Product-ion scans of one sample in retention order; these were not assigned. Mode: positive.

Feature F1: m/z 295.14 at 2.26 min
283.0301  38;
281.0501  36;
264.9082  22;
254.8882  71;
253.8805  32;
250.8928  26;
240.9092  34;
236.8776  55;
226.8934  100;
225.8858  22;
222.8990  25;
208.8830  55;
177.9919  23;
176.0128  69;
175.9767  38;
173.0785  43;
171.1013  24;
165.9922  38;
163.9763  39;
161.9972  61;
151.9765  27;
149.0120  21;
148.9895  27;
146.9740  29;
145.0471  48;
129.0547  30;
90.9482  37;
83.0109  30

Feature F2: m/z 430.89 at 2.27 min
361.0259  13;
360.0281  19;
359.0281  44;
356.0708  11;
355.0698  37;
344.9753  22;
318.8932  12;
316.8792  19;
309.2035  24;
306.8598  12;
302.8623  15;
285.0098  25;
278.8647  14;
253.9031  9;
253.1409  65;
230.1386  20;
227.8860  8;
226.8937  14;
216.1229  26;
210.9500  34;
208.9532  60;
206.9038  10;
202.1075  17;
180.8880  9;
177.1121  30;
167.0554  18;
133.0860  100;
123.1169  9

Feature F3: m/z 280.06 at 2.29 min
250.8938  3;
226.8933  10;
225.8858  4;
208.8829  6;
207.0536  4;
205.0156  3;
189.1119  3;
189.0432  5;
177.9921  3;
176.0127  9;
175.9766  6;
171.1014  15;
165.9921  5;
163.9764  6;
161.9972  11;
151.9765  4;
150.0265  10;
149.9609  3;
149.0232  100;
147.9818  3;
147.0651  7;
146.9740  3;
133.0172  4;
131.0016  3;
129.0547  17;
113.0600  3;
111.0444  4;
90.9482  5

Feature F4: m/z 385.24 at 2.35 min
355.0701  12;
325.8091  6;
299.0614  18;
285.0091  7;
280.9016  6;
264.9091  6;
254.8882  9;
253.1410  100;
252.9106  8;
250.8933  14;
240.9105  6;
239.0950  22;
236.8775  6;
226.8938  32;
225.8865  13;
225.0429  29;
224.8776  11;
222.8993  13;
215.9026  7;
214.8928  6;
208.8831  15;
206.9039  10;
198.8991  5;
180.8882  18;
174.9923  9;
167.0555  12;
157.0836  88;
133.0861  8

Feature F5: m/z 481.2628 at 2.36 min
481.2617  100;
280.8124  3;
253.1409  99;
211.0942  8;
171.1016  3;
157.0834  2;
147.0654  2;
129.0548  3;
128.9536  3;
98.9847  2;
91.0581  2;
88.9786  4;
80.9486  2

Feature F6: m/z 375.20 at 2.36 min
373.1817  2;
359.0681  3;
358.0686  8;
357.0678  23;
356.0694  3;
355.0688  5;
341.0343  2;
305.0169  3;
302.0604  3;
301.0592  9;
289.0052  10;
288.0072  25;
287.0068  100;
286.0099  21;
285.0091  25;
271.9761  3;
270.9753  11;
269.9769  3;
268.9981  2;
268.9767  2;
254.1435  6;
253.1409  45;
211.0937  2;
167.0555  3

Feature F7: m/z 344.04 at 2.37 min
253.1411  4;
252.9971  5;
251.0002  9;
240.2321  4;
226.8937  3;
176.9892  10;
174.9923  51;
171.1018  2;
133.0861  3;
129.0548  2;
114.0918  8;
98.9847  100

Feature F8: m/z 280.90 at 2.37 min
254.8885  4;
250.8933  3;
240.9096  2;
236.8777  3;
226.8936  13;
225.8859  3;
208.8832  7;
177.9921  3;
176.0130  7;
175.9769  5;
172.1050  3;
171.1017  3;
165.9923  4;
165.0069  2;
163.9763  4;
161.9974  7;
151.9768  3;
151.0279  2;
150.0267  11;
149.9609  2;
149.0234  100;
148.9900  2;
147.9817  2;
146.9740  2;
145.0473  2;
129.0547  5;
113.0601  3;
90.9483  4

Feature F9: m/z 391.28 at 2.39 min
359.0662  7;
358.0684  17;
357.0677  53;
356.0702  56;
355.0695  6;
301.0591  8;
300.0620  13;
299.0613  24;
289.0049  4;
288.0065  10;
287.0071  47;
286.0098  50;
285.0094  28;
270.9750  4;
269.9777  4;
253.1406  14;
227.0408  4;
227.0210  4;
226.0432  6;
225.0618  4;
225.0426  27;
224.0642  7;
223.0636  25;
167.0553  11;
167.0340  10;
150.0268  9;
149.0443  5;
149.0234  100

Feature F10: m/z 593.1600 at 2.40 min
419.9943  2;
418.9949  5;
355.0698  6;
344.9756  4;
303.0202  8;
301.0596  2;
300.0620  5;
299.0616  22;
287.0075  5;
286.0099  10;
285.0095  45;
268.9781  6;
240.0960  4;
239.0949  20;
225.0428  3;
221.0839  3;
167.0555  17;
149.0450  4;
107.9673  2;
93.0371  3;
92.0566  3;
91.0580  100;
89.0603  2;
88.9786  3;
73.0475  19

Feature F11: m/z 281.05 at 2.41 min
254.8882  4;
253.8810  3;
250.8931  4;
240.9093  3;
236.8775  4;
226.8936  14;
225.8860  4;
208.8831  9;
177.9918  2;
176.0129  7;
175.9766  3;
172.1050  4;
165.9920  3;
165.0070  2;
163.9765  3;
161.9972  5;
151.9767  2;
151.0281  2;
150.0267  12;
149.0234  100;
148.9900  2;
147.9818  2;
146.9740  2;
145.0472  2;
130.0581  2;
129.0547  4;
113.0600  3;
90.9483  3

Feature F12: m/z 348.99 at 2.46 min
347.1682  3;
306.8586  8;
288.8483  5;
263.9930  3;
263.0800  3;
254.8878  3;
250.8933  4;
245.9819  5;
245.0692  4;
226.8936  7;
208.8833  3;
203.0231  4;
176.9892  10;
174.9915  7;
172.9525  3;
171.9820  3;
164.9303  3;
139.0155  13;
128.9537  3;
113.0598  4;
107.9673  4;
98.9847  100;
88.9787  4;
84.9604  11;
72.9380  3;
57.0707  4;
56.9657  3;
55.9353  4

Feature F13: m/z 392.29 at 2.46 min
359.0650  7;
358.0681  16;
357.0677  45;
355.0694  4;
301.0594  7;
300.0624  5;
299.0622  3;
289.0071  5;
288.0074  11;
287.0068  42;
286.0095  9;
285.0084  9;
270.9766  5;
263.0819  5;
258.0915  4;
254.1447  5;
253.1409  16;
245.0698  6;
227.0405  3;
226.0423  5;
225.0623  4;
225.0426  6;
224.0641  4;
223.0639  5;
167.0557  4;
167.0341  7;
150.0268  10;
149.0234  100

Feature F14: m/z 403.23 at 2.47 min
357.0679  2;
356.0702  5;
355.0698  10;
299.0617  5;
286.0102  4;
285.0096  12;
263.0803  3;
254.1443  13;
253.1410  100;
245.0693  5;
237.0795  3;
225.0425  3;
211.0941  4;
177.1122  5;
173.0785  7;
171.0994  3;
147.1016  11;
133.0861  19;
128.9538  2

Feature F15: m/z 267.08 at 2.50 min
254.8883  25;
226.8936  71;
214.0331  27;
210.0287  28;
208.8833  37;
195.0177  24;
193.0384  73;
191.0224  21;
189.0435  18;
177.0069  44;
176.0125  23;
175.0280  88;
165.0434  33;
165.0068  18;
161.9972  35;
149.0122  85;
147.0330  41;
146.9965  20;
145.0472  100;
133.0174  32;
131.0017  50;
119.0019  29;
116.9862  19;
100.9915  23;
98.9847  20;
98.9759  18;
84.9603  94;
83.0110  30

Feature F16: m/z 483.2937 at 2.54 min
481.2617  33;
254.1443  15;
253.1409  100;
211.0942  9;
157.0835  4;
128.9538  8;
107.9672  3;
90.9773  4;
88.9788  3;
84.9603  2;
80.9484  3

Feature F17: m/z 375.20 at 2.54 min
359.0652  3;
358.0677  10;
357.0673  25;
355.0701  4;
305.0171  3;
301.0587  9;
289.0046  10;
288.0070  25;
287.0068  100;
286.0096  21;
285.0092  24;
271.9762  3;
270.9753  11;
269.9762  2;
269.0020  2;
268.9769  2;
254.1442  12;
253.1407  76;
245.0692  3;
211.0941  4;
128.9538  3

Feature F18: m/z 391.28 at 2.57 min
359.0646  7;
358.0677  17;
357.0675  50;
356.0701  55;
355.0714  6;
301.0591  8;
300.0614  8;
299.0616  18;
288.0074  7;
287.0068  47;
286.0095  47;
285.0091  30;
270.9760  5;
269.9768  4;
254.1441  3;
253.1410  20;
245.0690  3;
227.0396  4;
226.0423  6;
225.0424  19;
224.0644  7;
223.0635  19;
167.0555  8;
167.0340  10;
150.0265  10;
149.0443  4;
149.0233  100;
128.9538  5

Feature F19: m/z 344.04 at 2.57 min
253.1409  6;
252.9970  5;
251.0001  9;
176.9892  11;
174.9923  51;
128.9538  4;
114.0917  4;
98.9847  100

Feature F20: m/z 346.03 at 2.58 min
263.9921  2;
252.9971  6;
251.0001  6;
245.9819  3;
245.0696  2;
176.9891  16;
174.9922  41;
128.9537  3;
114.0917  3;
98.9847  100

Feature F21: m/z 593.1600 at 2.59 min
419.9958  2;
418.9948  5;
355.0698  5;
344.9768  4;
303.0199  7;
301.0599  3;
300.0618  5;
299.0614  21;
287.0072  4;
286.0097  11;
285.0094  43;
268.9780  7;
240.0959  4;
239.0949  20;
225.0429  3;
221.0840  3;
167.0555  18;
149.0450  3;
128.9536  7;
107.9672  3;
93.0372  3;
92.0565  3;
91.0579  100;
90.9772  2;
88.9788  5;
80.9484  4;
73.0475  18;
64.9781  3

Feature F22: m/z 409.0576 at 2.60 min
407.2250  100;
327.0780  5;
308.8076  3;
302.8619  4;
278.8641  5;
276.8501  3;
263.0808  5;
253.1409  10;
245.0697  6;
240.9099  3;
229.0003  4;
226.8930  6;
225.0425  3;
149.0233  13;
144.9276  4;
128.9538  15;
107.9672  3;
98.9848  6;
90.9772  9;
88.9788  7;
84.9603  9;
80.9485  5;
71.0863  7;
64.9781  5;
62.9826  4;
59.0499  3;
57.0708  8;
56.9657  3

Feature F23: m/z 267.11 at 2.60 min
226.8934  81;
210.0284  29;
208.8832  44;
205.0158  41;
193.0383  74;
191.0000  52;
177.0070  38;
176.9844  30;
176.0127  49;
175.9764  31;
175.0278  77;
165.9920  27;
165.0434  28;
163.9761  37;
161.9973  100;
151.9766  32;
149.9610  32;
149.0121  75;
148.9895  39;
147.9815  33;
147.0328  34;
145.0472  65;
133.0172  28;
131.0016  31;
125.9612  27;
98.9846  29;
90.9482  35;
84.9603  77

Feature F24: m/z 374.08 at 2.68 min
359.0649  4;
358.0670  8;
357.0676  26;
356.0700  27;
355.0705  6;
301.0598  8;
300.0609  10;
299.0621  3;
289.0043  6;
288.0072  21;
287.0068  88;
286.0096  100;
285.0091  58;
270.9752  10;
269.9768  12;
268.9782  5;
267.9992  4;
167.0552  3

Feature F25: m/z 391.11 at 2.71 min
359.0653  3;
358.0680  9;
357.0675  31;
356.0699  30;
355.0692  7;
301.0590  7;
300.0620  9;
299.0614  23;
288.0069  4;
287.0069  22;
286.0095  24;
285.0093  16;
279.1589  2;
270.9760  2;
269.9781  3;
227.0404  3;
227.0211  3;
226.0428  6;
225.0612  3;
225.0423  23;
224.0640  8;
223.0635  26;
167.0555  11;
167.0336  9;
150.0267  9;
149.0441  5;
149.0233  100

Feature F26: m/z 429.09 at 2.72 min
419.3147  3;
373.0808  3;
361.0255  18;
360.0282  27;
359.0281  80;
355.0698  23;
344.9753  30;
342.9959  9;
341.0183  4;
325.2118  3;
320.9189  5;
318.9212  7;
299.0610  4;
297.2167  10;
285.0094  20;
268.9782  3;
225.0430  4;
210.9500  29;
208.9532  100;
203.1275  8;
167.0554  26;
149.0450  3;
139.1118  3

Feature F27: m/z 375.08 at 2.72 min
359.0660  4;
358.0673  11;
357.0675  28;
356.0694  3;
355.0706  6;
305.0170  3;
302.0588  3;
301.0594  9;
289.0044  9;
288.0070  25;
287.0069  100;
286.0096  23;
285.0092  26;
271.9766  3;
270.9754  11;
269.9789  3;
268.9974  3;
268.9763  2

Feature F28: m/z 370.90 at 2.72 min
357.0675  5;
356.0699  9;
355.0696  24;
303.0190  3;
300.0611  2;
299.0616  8;
287.0068  13;
286.0096  27;
285.0092  100;
269.9784  3;
268.9777  11;
266.9980  4;
167.0554  2

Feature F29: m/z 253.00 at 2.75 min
236.8778  7;
226.8933  43;
225.8861  11;
212.0974  10;
211.0940  100;
208.8830  17;
207.0162  8;
193.0382  7;
193.0006  8;
191.0004  9;
189.0433  7;
179.0227  12;
177.0067  8;
176.0129  10;
175.0278  12;
163.9761  8;
161.9972  20;
161.0120  19;
151.9765  8;
151.0277  8;
149.9610  10;
149.0120  12;
147.9818  12;
133.0173  16;
125.9612  10;
98.9846  29;
90.9482  10;
84.9603  16

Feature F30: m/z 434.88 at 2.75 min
357.0690  11;
356.0703  14;
355.0704  38;
323.9100  17;
316.8829  16;
309.8925  12;
306.8609  23;
304.8800  11;
302.8653  15;
301.1414  14;
288.8475  11;
285.8908  14;
285.0092  25;
278.8645  23;
276.8478  12;
268.8902  22;
267.8827  44;
263.0798  15;
261.8847  14;
254.1436  17;
253.1410  100;
245.0704  20;
210.9503  36;
208.9538  18;
164.9311  14;
149.0235  19;
133.0862  28;
128.9538  22

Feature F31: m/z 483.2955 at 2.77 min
481.2620  13;
254.1445  15;
253.1411  100;
211.0942  9;
157.0837  4

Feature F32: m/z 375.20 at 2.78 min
359.0673  3;
358.0675  8;
357.0675  21;
356.0705  3;
355.0692  5;
305.0169  3;
301.0589  7;
289.0045  7;
288.0070  20;
287.0069  85;
286.0098  18;
285.0093  23;
271.9758  2;
270.9754  11;
269.9761  2;
268.9778  2;
261.0426  3;
255.1450  2;
254.1441  15;
253.1408  100;
218.9960  3;
211.0941  5

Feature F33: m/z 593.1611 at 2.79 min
419.9959  3;
418.9944  5;
355.0697  6;
344.9758  5;
304.0191  2;
303.0200  8;
301.0605  2;
300.0625  5;
299.0614  22;
287.0068  6;
286.0096  10;
285.0094  46;
268.9779  7;
240.0958  4;
239.0949  21;
225.0427  3;
221.0843  4;
167.0555  17;
149.0449  3;
93.0372  3;
92.0575  3;
91.0580  100;
73.0475  20

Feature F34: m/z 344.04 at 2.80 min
288.8484  2;
285.8937  2;
267.8823  4;
253.1411  4;
252.9971  6;
251.0002  9;
176.9892  10;
174.9923  50;
114.0918  7;
98.9847  100

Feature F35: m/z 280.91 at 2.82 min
226.8935  13;
208.8830  7;
207.0539  5;
205.0155  5;
191.0222  4;
191.0000  4;
189.0436  4;
177.9917  3;
176.0129  13;
175.9767  6;
165.9921  6;
165.0068  4;
163.9763  7;
161.9973  18;
151.9767  6;
151.0280  4;
150.0266  11;
149.9610  4;
149.0233  100;
148.9898  5;
147.9817  4;
146.9741  4;
145.0472  3;
133.0173  6;
131.0015  4;
129.0546  4;
125.9613  3;
90.9482  7

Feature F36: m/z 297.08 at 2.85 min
283.0284  28;
281.0504  33;
226.8934  33;
223.0486  47;
205.0382  44;
193.0383  22;
183.0177  26;
177.0435  43;
177.0065  36;
175.9763  23;
175.0278  32;
165.9922  31;
165.0436  30;
165.0070  76;
163.9762  30;
161.9973  48;
151.9766  30;
151.0278  43;
149.0123  69;
148.9896  41;
147.0329  42;
146.9963  37;
133.0173  100;
131.0017  52;
115.0070  24;
100.9915  42;
90.9482  35;
84.9603  37

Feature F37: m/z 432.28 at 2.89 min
415.2568  4;
413.0771  12;
371.2273  4;
356.0721  4;
355.0700  18;
344.9747  5;
329.0310  4;
316.8773  5;
309.2040  6;
300.9317  10;
285.0095  19;
278.8641  4;
263.0806  17;
261.8835  5;
258.0912  5;
254.1447  4;
253.1413  31;
245.0696  20;
239.0438  5;
221.1385  4;
221.0335  6;
210.9500  8;
208.9536  9;
203.0221  4;
177.1124  28;
134.0895  7;
133.0862  100;
131.0705  4

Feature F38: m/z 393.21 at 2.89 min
393.2094  100;
391.1972  3;
359.0660  3;
358.0685  8;
302.0595  3;
301.0601  8;
300.0620  2;
289.0043  1;
288.0070  5;
287.0074  4;
263.0798  3;
253.1401  3;
249.0635  2;
246.9877  1;
245.0698  5;
231.0534  2;
230.9940  2;
227.0404  5;
226.0433  2;
225.0612  7;
225.0421  3;
224.0639  2;
223.0642  4;
169.0522  2;
167.0557  2;
167.0340  5;
150.0267  7;
149.0233  59

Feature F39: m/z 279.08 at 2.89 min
223.0491  26;
221.0691  15;
207.0540  32;
205.0385  23;
203.0591  16;
203.0226  12;
191.0594  12;
191.0226  15;
189.0436  38;
177.0435  35;
176.0128  10;
175.0271  10;
171.1016  16;
165.0434  11;
165.0071  27;
161.9973  13;
159.0329  20;
151.0279  17;
149.0233  100;
149.0122  28;
147.0330  16;
146.9964  13;
133.0173  40;
131.0017  30;
129.0547  21;
112.9913  14;
100.9915  19;
98.9759  11

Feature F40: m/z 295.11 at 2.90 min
237.0644  24;
223.0487  59;
221.0690  27;
221.0331  18;
219.0532  18;
205.0382  44;
203.0591  26;
193.0384  15;
192.0074  15;
191.0590  32;
183.0175  27;
177.0434  72;
175.9765  17;
175.0278  28;
165.0434  24;
165.0070  75;
161.9971  20;
159.0329  41;
151.0278  37;
149.0121  45;
147.0328  40;
146.9964  37;
133.0173  100;
131.0017  48;
128.9860  16;
115.0069  28;
112.9913  26;
100.9914  50

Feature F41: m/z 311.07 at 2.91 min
309.1307  69;
239.0437  20;
237.0643  24;
221.0329  23;
219.0536  16;
192.0067  10;
191.0592  31;
191.0226  19;
183.0177  37;
175.9766  9;
175.0276  15;
173.0485  9;
165.0434  29;
165.0071  100;
163.9764  13;
151.9767  10;
149.0235  9;
149.0122  36;
148.9898  9;
147.0329  45;
146.9965  53;
133.0172  11;
131.0017  25;
128.9860  17;
119.0019  17;
100.9915  76;
91.0548  18;
90.9483  10

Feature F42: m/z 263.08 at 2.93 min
261.1307  100;
221.0330  4;
207.0542  10;
205.0381  4;
203.0224  5;
193.0385  10;
191.0590  5;
191.0223  7;
189.9911  4;
189.0436  12;
189.0069  3;
177.0438  5;
175.9763  4;
175.0278  15;
172.9521  4;
165.0070  9;
163.9764  4;
149.0121  8;
147.0328  4;
146.9964  5;
139.0394  5;
133.0173  8;
131.0017  11;
114.0917  27;
112.9913  6;
100.9914  5;
98.9758  5;
84.9603  5

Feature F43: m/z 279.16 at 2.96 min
223.0494  13;
221.0688  5;
221.0332  5;
207.0541  13;
205.0382  9;
203.0590  6;
203.0227  5;
191.0595  5;
191.0224  7;
189.0436  13;
183.0177  5;
177.0435  15;
175.9767  6;
171.1016  8;
165.0070  12;
163.9764  6;
161.9973  7;
159.0329  8;
151.0279  8;
150.0266  10;
149.0233  100;
146.9964  6;
133.0173  16;
131.0017  12;
129.0546  9;
112.9912  6;
100.9914  8;
98.9759  5

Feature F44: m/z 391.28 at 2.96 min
359.0655  5;
358.0683  15;
357.0678  46;
356.0704  44;
355.0695  6;
301.0596  7;
300.0621  10;
299.0618  17;
288.0071  9;
287.0069  39;
286.0098  42;
285.0094  25;
279.1584  4;
270.9759  4;
269.9786  4;
263.0798  3;
253.1410  15;
245.0697  5;
226.0428  6;
225.0619  3;
225.0426  19;
224.0643  7;
223.0638  20;
167.0554  9;
167.0341  10;
150.0267  8;
149.0439  5;
149.0234  100

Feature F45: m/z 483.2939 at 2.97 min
481.2618  16;
340.8200  2;
263.0804  3;
254.1444  14;
253.1410  100;
245.0701  3;
211.0943  10;
114.0918  5;
89.0603  3

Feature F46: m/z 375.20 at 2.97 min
359.0670  4;
358.0677  9;
357.0677  24;
356.0692  2;
355.0696  4;
305.0184  3;
302.0593  2;
301.0591  9;
289.0052  9;
288.0070  25;
287.0070  100;
286.0097  23;
285.0094  25;
271.9770  2;
270.9752  12;
269.9768  3;
269.0032  2;
254.1439  7;
253.1409  47;
245.0685  2;
211.0943  2

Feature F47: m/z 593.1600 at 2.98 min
419.9966  2;
418.9948  6;
355.0695  6;
344.9766  5;
304.0198  2;
303.0199  8;
301.0602  3;
300.0621  6;
299.0615  22;
287.0071  6;
286.0097  11;
285.0094  47;
283.0291  2;
268.9777  6;
240.0960  4;
239.0948  22;
225.0429  3;
221.0845  3;
167.0554  18;
149.0448  4;
93.0373  3;
92.0566  3;
91.0580  100;
89.0603  3;
73.0475  22

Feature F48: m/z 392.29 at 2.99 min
359.0663  4;
358.0679  12;
357.0676  27;
356.0718  3;
355.0679  3;
301.0590  5;
300.8497  2;
300.0622  5;
289.0049  2;
288.0076  7;
287.0068  25;
286.0107  6;
285.0090  6;
278.8659  2;
270.9762  3;
254.1439  5;
253.1408  10;
227.0406  3;
226.0431  2;
225.0610  3;
225.0420  3;
224.0645  3;
223.0635  3;
167.0554  3;
167.0339  9;
150.0268  11;
149.0234  100;
148.9744  2

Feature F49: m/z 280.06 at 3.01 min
206.0230  3;
205.0154  5;
192.0069  3;
189.1120  3;
177.9919  3;
176.0129  8;
175.9767  7;
171.1015  14;
165.9922  7;
163.9764  8;
161.9972  16;
159.9816  3;
159.0628  4;
151.9765  5;
150.0266  11;
149.9610  3;
149.0233  100;
148.9898  3;
147.9817  3;
147.0652  7;
146.9740  4;
145.0472  3;
133.0173  3;
129.0547  16;
114.0917  3;
111.0444  4;
107.9507  3;
90.9482  6

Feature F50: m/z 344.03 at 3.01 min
267.8825  3;
261.0415  5;
252.9968  5;
250.9999  9;
240.2319  3;
176.9890  10;
174.9921  49;
171.1015  4;
165.0068  2;
147.0651  3;
129.0548  4;
114.0916  17;
98.9846  100

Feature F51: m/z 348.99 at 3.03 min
328.8452  3;
306.8587  4;
288.8488  4;
278.8653  3;
263.9927  7;
246.9890  6;
245.9824  8;
245.0107  4;
228.9790  4;
226.8943  4;
205.9265  4;
203.9117  4;
201.9921  4;
190.9633  11;
188.9250  6;
176.9892  10;
174.9919  6;
172.9526  20;
154.9418  7;
151.9768  5;
139.0156  4;
118.0866  4;
116.9950  3;
114.0918  6;
98.9847  100;
90.9483  6;
72.9379  4;
55.9353  4

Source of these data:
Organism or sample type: Theonella swinhoei
Instrument: Q Exactive
Preparation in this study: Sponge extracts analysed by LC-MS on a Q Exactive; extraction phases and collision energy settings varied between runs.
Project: Theonella swinhoei (white chemotype)
